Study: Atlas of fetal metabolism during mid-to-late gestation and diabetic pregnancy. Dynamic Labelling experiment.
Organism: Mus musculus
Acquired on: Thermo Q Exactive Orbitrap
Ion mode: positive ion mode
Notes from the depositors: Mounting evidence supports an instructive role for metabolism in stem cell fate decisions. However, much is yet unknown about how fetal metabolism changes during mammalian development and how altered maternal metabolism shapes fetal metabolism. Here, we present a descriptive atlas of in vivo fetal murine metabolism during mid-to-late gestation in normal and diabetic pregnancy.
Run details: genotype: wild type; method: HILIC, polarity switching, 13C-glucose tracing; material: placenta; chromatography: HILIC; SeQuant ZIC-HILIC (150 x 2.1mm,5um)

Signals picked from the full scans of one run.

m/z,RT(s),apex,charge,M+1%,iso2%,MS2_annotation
116.066,345,3.0e5,-,-,-,
284.098,345,2.8e5,1,11,-,
322.053,345,2.3e5,1,15,7,
96.922,345,1.6e5,-,-,-,
117.068,345,1.4e5,-,-,-,
247.057,345,1.2e5,-,-,-,
116.065,345,1.1e5,1,10,-,
113.116,348,2.8e5,1,5,-,
116.067,348,2.0e5,-,-,-,
160.096,352,1.9e6,1,7,-,C7H14NO3+
146.081,352,8.7e5,1,7,-,
259.091,352,2.0e5,-,-,-,
282.118,352,8.8e4,-,-,-,
175.107,355,5.4e5,-,-,-,
144.927,355,2.5e5,-,-,-,
152.070,355,1.3e5,-,-,-,
174.148,358,1.9e5,-,-,-,
162.127,361,2.5e5,-,-,-,
190.143,361,2.1e5,-,-,-,
162.277,361,1.4e5,-,-,-,
161.946,361,1.2e5,-,-,-,
78.956,361,1.1e5,-,-,-,
162.105,364,3.3e6,-,-,-,
160.901,364,2.0e6,-,-,-,
163.109,364,1.8e6,1,8,-,
162.121,364,1.1e6,1,19,65,
102.091,364,7.7e5,-,-,-,
143.081,364,5.4e5,-,-,-,
162.099,364,5.0e5,-,-,-,
103.039,364,4.3e5,-,-,-,
298.812,364,2.1e5,-,-,-,
216.867,364,1.2e5,-,-,-,
162.112,367,4.8e8,1,8,1,
96.928,367,3.0e5,-,-,-,
314.786,367,2.4e5,-,-,-,
232.841,367,2.0e5,-,-,-,
162.119,370,3.4e6,1,6,82,
162.103,370,1.3e6,-,-,-,
274.091,370,6.0e5,-,-,-,C11H16NO7+
162.101,370,6.0e5,-,-,-,
348.068,370,5.9e5,-,-,-,
160.122,370,4.3e5,-,-,-,
310.112,370,4.1e5,-,-,-,
200.068,370,4.0e5,-,-,-,
292.101,370,3.6e5,-,-,-,
386.023,370,3.0e5,-,-,-,
138.919,370,9.0e4,-,-,-,
160.140,373,2.3e6,-,-,-,
162.117,373,2.0e6,1,11,37,
321.237,373,1.7e6,1,18,-,
323.216,373,7.9e5,1,13,-,
195.976,373,5.1e5,-,-,-,
162.125,373,3.7e5,-,-,-,
162.097,373,3.4e5,-,-,-,
319.258,373,2.5e5,-,-,-,
160.133,376,3.3e8,1,9,-,
120.065,376,4.4e6,1,5,-,C4H10NO3+
102.055,376,1.5e6,-,-,-,
108.011,376,1.4e6,-,-,-,
161.130,376,1.1e6,1,17,-,
74.060,376,6.2e5,-,-,-,
101.060,376,5.6e5,-,-,-,
126.022,378,4.5e7,1,2,1,
146.117,378,1.3e7,1,8,-,
163.977,378,4.8e6,-,-,-,
251.036,378,2.1e6,-,-,-,
160.138,378,1.6e6,-,-,-,
148.003,378,1.0e6,-,-,-,
451.961,378,7.3e5,-,-,-,
326.947,378,4.7e5,-,-,-,
160.154,378,2.2e5,-,-,-,
201.933,381,7.5e6,1,2,13,
364.903,381,2.4e6,-,-,-,
185.959,381,1.3e6,-,-,-,
366.900,381,6.2e5,-,-,-,
348.929,381,5.2e5,-,-,-,
527.873,381,4.6e5,-,-,-,
420.869,381,2.2e5,-,-,-,
160.110,381,1.9e5,-,-,-,
169.985,381,1.4e5,-,-,-,
404.895,381,1.0e5,-,-,-,
250.050,384,4.0e6,1,7,7,C7H17KNO4S+
144.102,384,1.1e6,-,-,-,
257.899,384,8.8e5,-,-,-,
413.020,384,3.4e5,-,-,-,
241.925,384,2.9e5,-,-,-,
339.844,384,2.3e5,-,-,-,
259.897,384,2.1e5,-,-,-,
204.122,384,1.1e5,-,-,-,C9H18NO4+
323.871,384,9.0e4,-,-,-,
118.086,387,3.5e6,1,5,-,
276.154,387,4.0e5,1,11,-,
100.076,387,3.2e5,-,-,-,
113.115,387,2.8e5,-,-,-,
234.962,387,2.0e5,-,-,-,
395.810,387,9.9e4,-,-,-,
87.044,387,8.7e4,-,-,-,
156.076,390,1.3e7,1,7,-,C6H9N3O2 [M+H]+
110.071,390,3.7e6,1,6,-,C5H8N3+
194.032,390,1.6e5,-,-,-,
